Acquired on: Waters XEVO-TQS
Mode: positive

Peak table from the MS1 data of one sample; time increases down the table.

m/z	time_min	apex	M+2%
195.295	0.25	5.4e6	-
400.542	0.25	4.5e6	-
441.185	0.32	4.1e6	-
149.287	0.35	5.9e6	-
132.144	0.35	5.0e6	-
460.087	0.35	4.7e6	-
268.274	0.38	5.2e6	-
326.123	0.38	4.7e6	-
355.740	0.42	5.6e6	-
354.102	0.42	4.8e6	-
388.381	0.45	5.1e6	-
195.043	0.45	4.7e6	-
388.255	0.48	5.3e6	-
400.416	0.48	4.8e6	-
267.896	0.52	4.9e6	-
460.276	0.55	4.8e6	-
268.463	0.55	4.7e6	-
239.222	0.55	4.5e6	-
114.433	0.58	5.5e6	-
399.660	0.62	4.6e6	-
488.756	0.62	4.6e6	-
227.752	0.65	6.4e6	-
485.669	0.72	4.1e7	-
441.374	0.75	4.2e7	-
468.846	0.75	4.2e7	-
441.121	0.75	4.2e7	-
468.972	0.75	4.1e7	-
441.248	0.75	4.0e7	-
440.932	0.75	3.8e7	-
455.110	0.75	3.7e7	-
440.869	0.75	3.7e7	-
440.995	0.75	3.6e7	-
455.236	0.75	3.5e7	-
427.322	0.75	3.5e7	-
455.362	0.75	3.5e7	-
440.743	0.75	3.5e7	-
440.806	0.75	3.5e7	-
468.720	0.75	3.4e7	-
455.173	0.75	3.4e7	-
427.385	0.75	3.3e7	-
